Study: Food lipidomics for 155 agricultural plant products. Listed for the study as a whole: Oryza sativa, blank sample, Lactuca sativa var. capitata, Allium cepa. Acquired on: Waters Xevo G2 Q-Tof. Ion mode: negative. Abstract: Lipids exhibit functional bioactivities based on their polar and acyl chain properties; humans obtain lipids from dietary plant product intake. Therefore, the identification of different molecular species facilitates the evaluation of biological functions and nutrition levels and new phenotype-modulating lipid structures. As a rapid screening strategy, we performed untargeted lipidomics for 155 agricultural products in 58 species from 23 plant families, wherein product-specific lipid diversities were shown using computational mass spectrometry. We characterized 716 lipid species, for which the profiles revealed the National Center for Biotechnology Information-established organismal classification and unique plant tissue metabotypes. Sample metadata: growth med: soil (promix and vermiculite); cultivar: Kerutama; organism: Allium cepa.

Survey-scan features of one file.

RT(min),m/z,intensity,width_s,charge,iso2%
5.80,669.4518,7.2e2,3,1,-
5.80,838.6259,5.5e2,2,-,-
5.80,320.7137,3.2e2,5,-,-
5.80,910.5822,7.1e2,4,-,-
5.80,940.6985,3.5e2,3,-,-
5.80,826.6167,2.2e2,2,-,-
5.81,1096.7409,6.4e2,5,1,-
5.81,195.8109,4.4e2,4,-,-
5.81,1074.7222,2.2e2,2,-,-
5.81,603.5147,2.2e2,1,-,-
5.81,159.9735,2.6e2,2,-,-
5.82,160.8439,2.2e2,4,-,-
5.82,219.8455,4.6e2,2,-,-
5.82,1073.7271,2.8e2,3,-,-
5.82,142.8787,2.5e2,2,-,-
5.82,804.5769,2.3e2,2,-,-
5.82,1131.7022,6.9e2,3,-,-
5.82,671.4569,5.8e2,2,-,-
5.82,139.0068,3.5e2,3,-,-
5.83,802.5590,5.0e2,3,-,-
5.83,939.5368,4.7e2,15,-,-
5.83,798.6264,4.6e2,7,-,-
5.83,885.6436,3.2e2,3,-,-
5.83,688.5954,2.4e2,4,-,-
5.83,767.6526,6.1e2,4,-,-
5.83,101.9345,3.1e2,8,-,-
5.83,124.0513,2.4e2,6,-,-
5.83,954.5658,1.9e2,5,-,-
5.84,1205.5250,3.1e2,6,-,-
5.86,684.6518,6.2e2,5,-,-
5.88,747.6399,6.3e2,5,-,-
5.88,530.4530,5.3e2,4,-,-
5.90,849.6236,5.1e2,4,-,-
5.90,669.4433,5.0e2,19,-,-
5.90,855.6136,2.5e2,8,-,-
5.92,886.6494,7.2e2,16,-,-
5.92,694.6405,4.5e2,6,-,-
5.93,792.6009,3.7e2,5,-,-
5.93,160.8409,3.2e2,11,-,-
5.93,672.4727,2.8e2,8,-,-
5.95,978.7527,6.8e2,5,-,-
5.95,219.8441,5.1e2,8,-,-
5.95,1203.5248,4.8e2,12,1,-
5.95,1206.5506,3.8e2,14,-,-
5.95,901.6828,3.0e2,8,-,-
5.95,758.6530,2.8e2,10,-,-
5.99,670.4502,2.6e2,9,-,-
6.01,924.6066,7.2e2,6,-,-
6.01,925.5949,6.7e2,5,-,-
6.01,124.0500,2.7e2,12,-,-
6.01,485.2699,1.9e2,10,-,-
6.03,927.5565,3.2e2,5,-,-
6.05,829.6554,4.8e2,11,-,-
6.05,1204.5446,3.3e2,3,-,-
6.06,142.8805,2.9e2,11,-,-
6.06,857.6032,2.9e2,7,-,-
6.06,120.0538,2.0e2,9,-,-
6.06,693.4483,2.0e2,10,-,-
6.11,667.6428,4.2e2,5,-,-
6.11,705.6169,4.0e2,5,-,-
6.11,696.6543,3.1e2,5,-,-
6.12,872.6470,5.6e2,8,-,-
6.12,1081.7442,5.4e2,6,-,-
6.12,856.6176,5.4e2,9,-,-
6.12,219.8400,2.1e2,8,-,-
6.16,542.4588,6.2e2,4,-,-
6.16,322.7168,2.8e2,6,-,-
6.18,862.6652,6.0e2,6,-,-
6.18,747.6251,5.4e2,5,-,-
6.18,543.4713,3.9e2,4,-,-
6.18,877.6722,3.9e2,4,-,-
6.18,588.5108,2.8e2,6,-,-
6.18,150.0698,2.7e2,4,-,-
6.18,697.4663,2.0e2,6,-,-
6.19,937.5463,8.0e2,13,-,-
6.19,672.4771,3.6e2,5,-,-
6.19,807.6104,3.3e2,4,-,-
6.19,617.5148,2.6e2,5,-,-
6.19,912.6225,1.9e2,4,-,-
6.20,615.4958,6.8e2,4,-,-
6.20,869.6417,5.4e2,4,-,-
6.20,617.5324,4.7e2,6,-,-
6.20,873.6790,3.6e2,6,-,-
6.20,142.8836,2.9e2,7,-,-
6.20,996.7019,2.1e2,5,-,-
6.22,959.7389,5.4e2,4,-,-
6.22,900.5445,5.4e2,5,-,-
6.22,199.8074,3.0e2,5,-,-
6.22,953.5143,2.0e2,4,-,-
6.22,695.4641,6.3e2,17,-,-
6.22,936.7160,5.1e2,3,-,-
6.22,961.7275,4.4e2,4,-,-
6.22,916.7049,4.4e2,4,-,-
6.22,888.6755,2.1e2,4,-,-
6.22,826.5595,2.0e2,1,-,-
6.23,852.6420,7.0e2,4,-,-
6.23,1206.5172,2.2e2,3,-,-
6.23,877.6578,6.4e2,2,-,-
6.23,911.6202,3.0e2,1,-,-
6.23,696.4768,2.8e2,5,-,-
6.23,560.4818,2.5e2,3,-,-
6.24,558.4893,5.7e2,2,-,-
6.24,937.5274,5.3e2,5,-,-
6.24,827.6401,5.2e2,4,-,-
6.24,934.7013,4.9e2,3,1,-
6.24,899.5392,4.8e2,4,-,-
6.24,902.6615,2.7e2,2,-,-
6.24,901.5316,2.6e2,1,-,-
6.24,916.6845,1.9e2,2,-,-
6.24,944.7468,7.9e2,4,-,-
6.24,886.6742,7.8e2,3,-,-
6.24,669.4458,6.2e2,2,-,-
6.24,559.4654,6.2e2,2,-,-
6.24,915.6929,4.9e2,4,-,-
6.24,788.5909,3.2e2,3,-,-
6.24,946.7309,2.0e2,3,-,-
6.24,904.6467,1.9e2,3,-,-
6.25,604.4991,6.4e2,5,-,-
6.25,962.7354,3.2e2,1,-,-
6.25,187.9420,2.1e2,5,-,-
6.25,1058.7170,2.0e2,2,-,-
6.25,899.7266,2.5e2,1,-,-
6.26,887.6739,4.0e2,2,-,-
6.26,130.0411,2.2e2,5,-,-
6.26,485.2854,1.9e2,6,-,-
6.26,945.7324,4.3e2,4,-,-
6.26,915.6822,4.2e2,4,-,-
6.26,875.6538,4.2e2,3,-,-
6.26,694.4506,2.8e2,2,-,-
6.27,221.8425,4.2e2,2,-,-
6.27,584.5004,2.8e2,2,-,-
6.27,872.6345,3.9e2,2,-,-
6.28,558.4946,5.7e2,1,-,-
6.28,938.6296,3.9e2,2,-,-
6.28,142.8833,2.4e2,2,-,-
6.28,875.6656,2.3e2,6,-,-
6.28,107.0212,2.2e2,2,-,-
6.28,669.4523,6.4e2,4,-,-
6.28,856.6018,4.2e2,4,-,-
6.28,199.8046,3.9e2,3,-,-
6.28,423.4103,3.2e2,2,-,-
6.28,944.7462,3.2e2,2,-,-
6.28,697.4777,2.9e2,3,-,-
6.28,842.5844,7.0e2,2,-,-
6.28,914.6895,6.3e2,15,-,-
6.28,827.6323,5.6e2,2,-,-
6.28,938.5392,4.4e2,3,-,-
6.28,320.7163,2.8e2,2,-,-
6.28,951.5198,2.4e2,4,-,-
6.28,898.5903,2.3e2,2,-,-
6.29,696.4597,3.8e2,3,-,-
6.29,120.0538,2.3e2,2,-,-
6.29,693.4537,4.9e2,2,-,-
6.29,559.4646,4.3e2,1,-,-
6.29,142.8803,3.4e2,2,-,-
6.29,1171.7477,2.4e2,2,-,-
6.30,1047.7379,5.3e2,2,-,-
6.30,106.0423,2.9e2,8,-,-
6.30,902.6680,2.9e2,5,-,-
6.30,146.8813,2.1e2,2,-,-
6.31,322.7142,4.1e2,4,-,-
6.31,746.3299,3.4e2,3,-,-
6.31,873.6558,2.3e2,3,-,-
6.33,904.6686,5.1e2,4,-,-
6.33,696.4754,2.1e2,3,-,-
6.34,799.6788,4.0e2,3,-,-
6.34,824.6525,3.2e2,4,-,-
6.34,672.4777,3.1e2,7,-,-
6.34,1203.5187,2.6e2,6,-,-
6.34,620.5183,2.3e2,4,-,-
6.34,808.6350,4.0e2,5,-,-
6.34,912.6940,2.7e2,4,-,-
6.34,257.8198,2.0e2,4,-,-
6.34,691.4396,2.0e2,4,-,-
6.35,915.6952,3.8e2,10,-,-
6.35,144.8831,3.0e2,8,-,-
6.35,794.6988,3.0e2,3,-,-
6.36,630.5510,8.4e2,4,-,-
6.36,743.6528,4.6e2,6,-,-
6.36,939.5402,2.8e2,5,-,-
6.37,828.6380,4.7e2,4,-,-
6.37,485.2790,3.7e2,5,-,-
6.37,826.5600,3.2e2,3,-,-
6.37,559.4704,2.5e2,4,-,-
6.38,693.4540,6.6e2,5,-,-
6.38,199.8049,4.3e2,9,-,-
6.38,288.7522,2.0e2,4,-,-
6.38,673.4686,1.9e2,4,-,-
6.39,696.4651,2.6e2,3,-,-
6.39,672.4590,2.3e2,5,-,-
6.41,728.6311,8.4e2,5,-,-
6.41,670.4605,2.5e2,8,-,-
6.42,755.6483,6.3e2,8,-,-
6.42,593.4671,5.7e2,4,-,-
6.42,618.4748,5.2e2,2,-,-
6.42,873.6634,3.5e2,5,-,-
6.42,692.6618,2.9e2,5,-,-
6.44,914.6986,6.4e2,6,-,-
6.44,591.4546,4.9e2,8,-,-
6.44,1442.9289,3.2e2,8,-,-
